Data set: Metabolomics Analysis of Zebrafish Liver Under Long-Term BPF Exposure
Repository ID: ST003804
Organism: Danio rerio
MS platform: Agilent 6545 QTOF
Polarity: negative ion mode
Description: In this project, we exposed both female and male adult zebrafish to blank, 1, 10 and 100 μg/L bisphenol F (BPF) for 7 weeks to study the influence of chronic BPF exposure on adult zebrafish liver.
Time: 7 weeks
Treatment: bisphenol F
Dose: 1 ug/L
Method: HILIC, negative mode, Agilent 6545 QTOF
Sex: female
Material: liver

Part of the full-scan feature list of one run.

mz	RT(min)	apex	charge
174.0	5.32	5.5e2	-
113.0	5.34	4.2e2	-
354.0	5.35	7.6e2	-
212.1	5.35	5.8e2	-
180.1	5.37	1.6e3	1
222.1	5.37	4.9e2	-
165.0	5.39	5.1e3	-
337.9	5.40	1.3e3	-
116.9	5.42	9.8e2	-
211.0	5.45	4.4e2	-
135.0	5.47	2.9e4	1
309.0	5.47	1.8e3	-
239.0	5.47	9.3e2	-
317.0	5.47	7.4e2	-
387.0	5.47	4.6e2	-
327.1	5.49	8.7e2	-
335.0	5.49	8.4e2	-
127.1	5.50	9.7e2	-
102.1	5.52	1.7e3	-
303.1	5.52	5.7e2	-
215.1	5.54	5.8e2	-
167.0	5.55	1.2e4	1
89.0	5.55	2.3e3	-
335.1	5.55	2.2e3	1
203.1	5.59	2.2e5	-
283.2	5.59	5.9e2	-
347.1	5.59	4.5e2	-
396.1	5.59	4.5e2	-
385.0	5.62	7.0e2	-
407.1	5.64	9.7e2	-
384.1	5.64	5.9e2	-
402.0	5.64	4.6e2	-
415.1	5.65	1.3e4	1
391.1	5.65	7.6e3	1
171.0	5.65	2.1e3	-
390.1	5.65	1.7e3	-
429.1	5.65	5.6e2	-
185.0	5.65	5.6e2	-
203.1	5.67	3.3e5	1
104.0	5.67	6.3e3	-
383.1	5.67	3.8e3	1
99.0	5.67	3.1e3	-
414.1	5.67	2.7e3	-
403.0	5.67	1.8e3	1
487.1	5.67	1.2e3	-
83.0	5.67	7.4e2	-
307.0	5.67	6.8e2	-
188.0	5.67	4.8e2	-
85.0	5.69	4.6e2	-
87.0	5.72	5.1e2	-
395.1	5.74	2.1e3	-
113.0	5.74	1.7e3	-
210.0	5.75	4.7e2	-
158.0	5.79	5.3e2	-
245.0	5.80	8.0e3	1
191.0	5.82	2.1e3	-
175.0	5.82	1.3e3	-
174.0	5.82	7.8e2	-
85.0	5.82	5.2e2	-
147.0	5.83	1.4e3	-
173.0	5.83	1.3e3	-
784.2	5.83	8.5e2	-
209.0	5.83	7.7e2	-
227.0	5.85	6.8e2	-
349.2	5.87	5.2e2	-
242.1	5.87	4.6e2	-
353.1	5.88	4.7e2	-
179.1	5.90	2.4e4	1
359.1	5.90	7.0e3	1
119.0	5.90	7.0e3	1
195.1	5.90	3.9e3	1
161.0	5.90	3.8e3	-
71.0	5.90	3.4e3	-
215.0	5.90	3.4e3	-
217.0	5.90	1.0e3	-
131.0	5.90	9.1e2	-
283.0	5.90	8.1e2	-
89.0	5.92	1.4e4	1
367.1	5.92	3.7e3	1
113.0	5.92	3.4e3	-
101.0	5.92	2.9e3	-
547.2	5.92	1.5e3	-
366.1	5.92	8.4e2	-
149.0	5.92	6.8e2	-
225.1	5.92	5.6e2	-
143.0	5.93	2.4e3	-
220.0	5.95	5.3e2	-
165.0	5.97	4.6e3	-
298.1	5.98	2.1e4	1
310.1	5.98	2.3e3	-
174.0	5.98	1.7e3	-
383.1	5.98	1.0e3	-
118.1	6.00	2.6e4	1
128.0	6.00	1.1e3	-
292.0	6.00	6.2e2	-
310.1	6.02	1.3e3	-
160.1	6.02	8.7e2	-
292.1	6.02	6.8e2	-
74.0	6.03	7.5e2	-
261.1	6.03	4.7e2	-
130.1	6.05	1.3e4	1
304.1	6.05	1.4e3	-
88.0	6.07	2.1e4	1
87.0	6.07	1.4e3	-
175.0	6.08	8.8e4	1
115.0	6.08	1.5e3	-
316.0	6.08	4.8e2	-
146.0	6.08	4.7e2	-
351.1	6.10	2.6e3	-
300.0	6.12	6.5e3	1
359.0	6.13	9.0e2	-
171.0	6.17	8.3e2	-
124.0	6.18	3.1e5	1
249.0	6.18	2.0e4	1
318.1	6.18	1.1e3	-
168.0	6.18	8.2e2	-
80.0	6.20	7.6e3	1
499.1	6.20	1.4e3	-
624.1	6.20	7.2e2	-
320.1	6.20	6.8e2	-
999.1	6.22	4.4e2	-
874.1	6.23	6.1e2	-
195.0	6.27	1.4e3	-
749.1	6.27	5.5e2	-
403.6	6.33	9.3e2	-
279.1	6.35	1.3e3	-
808.1	6.35	1.3e3	1
196.0	6.35	6.2e2	-
298.0	6.37	2.7e3	1
271.0	6.37	5.9e2	-
165.0	6.38	4.3e2	-
145.1	6.40	1.4e4	-
270.1	6.40	1.1e3	-
115.1	6.40	5.0e2	-
125.0	6.42	5.1e2	-
187.0	6.42	4.5e2	-
154.1	6.43	7.3e3	1
195.1	6.45	3.0e3	-
300.1	6.45	9.1e2	-
145.1	6.46	5.6e4	1
291.1	6.46	2.8e3	-
127.1	6.46	1.5e3	-
128.0	6.46	5.4e2	-
313.1	6.48	1.3e3	-
319.0	6.51	1.5e3	-
143.0	6.51	8.7e2	-
277.1	6.53	8.1e2	-
205.0	6.55	4.8e3	1
111.0	6.55	8.2e2	-
131.0	6.56	1.3e4	1
113.0	6.56	1.1e3	-
114.0	6.58	7.3e2	-
116.9	6.58	6.7e2	-
305.0	6.60	1.4e3	-
147.0	6.61	1.9e3	-
473.2	6.61	5.1e2	-
173.0	6.63	2.8e3	-
664.1	6.63	2.0e3	1
129.0	6.63	1.2e3	-
341.1	6.63	4.2e2	-
191.0	6.65	2.9e3	-
146.0	6.65	1.9e3	-
161.0	6.65	1.4e3	-
87.0	6.65	6.6e2	-
278.0	6.65	6.1e2	-
104.0	6.66	2.7e3	-
209.0	6.66	1.1e3	-
286.1	6.66	9.9e2	-
83.0	6.66	6.0e2	-
182.0	6.66	5.1e2	-
424.0	6.70	1.2e3	-
175.0	6.70	9.6e2	-
520.0	6.70	5.8e2	-
173.0	6.71	1.2e3	-
252.0	6.71	7.6e2	-
522.1	6.71	6.3e2	-
250.0	6.71	4.5e2	-
688.2	6.71	4.4e2	-
346.1	6.73	3.2e4	1
693.1	6.73	1.5e3	-
458.0	6.75	8.7e2	-
189.0	6.75	5.8e2	-
266.9	6.75	5.6e2	-
653.1	6.76	2.5e3	1
111.0	6.78	3.9e3	-
79.0	6.78	2.0e3	-
418.1	6.78	1.0e3	-
188.1	6.80	4.4e2	-
272.1	6.80	4.3e2	-
306.1	6.81	7.6e4	1
613.2	6.81	1.2e3	-
258.0	6.81	4.5e2	-
174.1	6.86	2.3e3	-
131.1	6.86	1.3e3	-
146.0	6.88	3.8e4	1
662.1	6.88	5.7e3	1
102.1	6.88	1.7e3	-
488.2	6.88	7.6e2	-
214.1	6.88	7.5e2	-
969.2	6.88	4.3e2	-
540.1	6.90	1.7e3	1
128.0	6.90	9.9e2	-
293.1	6.90	7.0e2	-
225.1	6.93	1.8e3	-
320.0	6.93	5.2e2	-
268.1	6.95	1.9e3	-
91.0	6.98	1.7e3	-
173.0	6.98	4.8e2	-
194.9	7.00	9.9e2	-
224.0	7.01	1.7e3	-
265.1	7.01	1.3e3	-
132.0	7.03	6.5e4	1
115.0	7.03	7.7e2	-
88.0	7.05	2.8e3	-
244.1	7.09	1.3e4	1
97.0	7.09	1.2e4	-
182.1	7.09	3.5e3	-
79.0	7.09	2.1e3	-
228.1	7.09	1.2e3	-
123.0	7.09	1.1e3	-
96.0	7.09	1.1e3	-
103.0	7.09	8.3e2	-
168.0	7.09	5.3e2	-
167.0	7.11	7.8e2	-
134.0	7.11	4.9e2	-
548.2	7.11	4.8e2	-
124.0	7.11	4.6e2	-
179.1	7.13	7.0e2	-
166.1	7.13	4.4e2	-
117.0	7.14	5.2e3	-
168.0	7.18	2.3e3	-
154.1	7.18	6.3e2	-
304.0	7.19	4.7e2	-
171.0	7.21	6.0e3	-
327.0	7.23	4.9e2	-
183.0	7.23	4.3e2	-
147.0	7.24	3.5e3	-
558.1	7.24	1.2e3	-
323.0	7.26	3.8e3	1
101.0	7.26	1.7e3	-
270.0	7.26	5.0e2	-
83.0	7.26	4.9e2	-
145.0	7.28	7.3e3	1
194.9	7.28	8.3e2	-
173.0	7.29	9.6e2	-
401.0	7.29	6.2e2	-
169.0	7.33	8.0e2	-
171.0	7.33	5.5e2	-
487.1	7.34	9.5e2	-
189.1	7.34	4.3e2	-
160.0	7.36	4.9e2	-
606.1	7.38	2.5e4	1
190.0	7.39	1.2e3	-
172.0	7.39	8.7e2	-
210.0	7.41	1.7e3	-
341.1	7.41	8.3e2	-
426.0	7.43	7.1e3	1
503.2	7.43	1.4e3	1
347.0	7.44	7.9e3	1
229.0	7.48	1.1e3	-
613.1	7.48	1.1e3	-
445.0	7.49	4.4e2	-
91.0	7.56	1.4e3	-
71.0	7.56	7.4e2	-
115.0	7.59	4.9e3	-
292.9	7.59	1.1e3	-
140.0	7.59	8.0e2	-
133.0	7.61	1.1e5	1
97.0	7.61	8.3e3	-
79.0	7.61	2.5e3	-
194.9	7.61	1.6e3	-
231.0	7.61	1.4e3	-
89.0	7.64	7.3e2	-
196.0	7.64	6.9e2	-
305.0	7.64	5.0e2	-
207.0	7.66	4.0e3	-
135.0	7.66	3.8e3	-
153.0	7.66	2.8e3	-
196.9	7.66	5.7e2	-
259.0	7.74	2.8e3	-
357.0	7.74	1.4e3	-
163.0	7.81	8.1e2	-
289.0	7.82	1.6e3	-
445.1	7.82	4.9e2	-
221.1	7.86	8.1e2	-
565.0	7.87	1.4e4	1
665.2	7.89	1.5e3	1
403.0	7.91	8.6e2	-
84.0	7.92	6.1e3	-
169.0	7.96	3.1e4	1
151.0	7.96	5.2e2	-
362.1	7.97	1.1e3	-
91.0	7.99	1.5e3	-
185.0	8.01	1.3e3	-
149.0	8.01	4.6e2	-
173.0	8.01	4.2e2	-
506.0	8.02	3.7e3	1
83.0	8.04	4.8e2	-
337.0	8.09	4.7e2	-
259.0	8.12	6.2e3	1
357.0	8.12	3.4e3	-
139.0	8.12	8.1e2	-
97.0	8.16	1.3e4	-
194.9	8.16	1.5e3	-
174.9	8.16	9.5e2	-
99.0	8.16	5.9e2	-
270.9	8.17	1.2e3	-
173.0	8.17	1.0e3	-
252.9	8.19	5.0e2	-
129.0	8.19	4.5e2	-
351.1	8.21	2.2e3	-
167.0	8.22	2.2e3	-
89.0	8.22	1.5e3	-
250.0	8.22	1.2e3	-
79.0	8.22	1.2e3	-
245.0	8.22	6.6e2	-
371.5	8.26	1.0e3	-
744.1	8.26	6.5e2	-
116.9	8.32	5.9e2	-
91.0	8.40	1.5e3	-
123.0	8.44	4.8e2	-
101.0	8.45	4.0e3	-
145.0	8.45	8.6e2	-
182.9	8.52	1.2e3	-
75.0	8.55	6.8e2	-
238.9	8.55	6.0e2	-
156.9	8.55	5.2e2	-
117.0	8.57	3.8e4	1
161.0	8.57	1.2e4	-
154.9	8.57	3.6e3	-
236.9	8.57	2.1e3	-
162.9	8.57	9.5e2	-
298.9	8.57	8.9e2	-
336.8	8.57	7.5e2	-
260.9	8.57	4.9e2	-
73.0	8.59	1.1e4	-
198.9	8.59	5.7e3	-
200.9	8.59	8.8e2	-
220.9	8.62	1.1e3	-
305.1	8.62	5.2e2	-
611.1	8.64	8.9e2	-
138.9	8.65	2.4e3	-
182.9	8.67	2.2e3	-
204.9	8.70	9.6e2	-
101.0	8.72	1.3e4	-
123.0	8.72	2.4e3	-
145.0	8.72	2.2e3	-
188.9	8.72	5.9e2	-
167.0	8.74	1.6e3	-
91.0	8.84	1.5e3	-
255.2	8.84	1.0e3	-
579.0	8.94	1.5e3	-
194.9	8.97	6.5e2	-
145.1	9.02	1.4e3	-
173.1	9.08	1.7e3	-
91.0	9.08	1.6e3	-
133.0	9.08	7.3e2	-
104.0	9.13	2.0e3	-
320.1	9.32	9.1e2	-
91.0	9.43	1.5e3	-
77.0	10.03	6.3e2	-
97.0	10.05	4.2e2	-
232.9	10.15	6.5e2	-
95.0	10.16	9.5e3	-
154.9	10.20	7.8e2	-
96.0	10.25	5.8e2	-
173.0	10.29	3.8e3	-
174.0	10.71	4.8e2	-
293.2	11.74	4.7e2	-
156.9	13.78	6.8e2	-
191.0	13.89	9.8e2	-
97.0	13.89	7.7e2	-
175.0	13.96	3.7e3	-
293.2	15.93	4.8e2	-
154.9	16.00	7.4e2	-
173.0	16.02	4.2e3	1
337.9	16.02	2.6e3	-
91.0	16.02	2.2e3	-
83.0	16.02	9.0e2	-
249.0	16.03	4.9e4	-
119.0	16.08	3.8e4	-
966.0	16.08	5.9e3	-
119.0	16.42	1.6e4	-
119.0	16.47	1.6e4	-
119.0	17.30	1.4e4	-
119.0	17.92	1.2e4	-
119.0	18.02	1.3e4	-
119.0	18.22	1.2e4	-
119.0	18.53	1.2e4	-
119.0	18.63	1.2e4	-
281.0	18.90	4.6e2	-
119.0	19.15	1.2e4	-
119.0	19.27	1.2e4	-
119.0	19.50	1.1e4	-
119.0	19.57	1.1e4	-
119.0	19.72	1.1e4	-
119.0	19.82	1.2e4	-
119.0	19.92	1.1e4	-
119.0	20.10	1.1e4	-
119.0	20.29	1.2e4	-
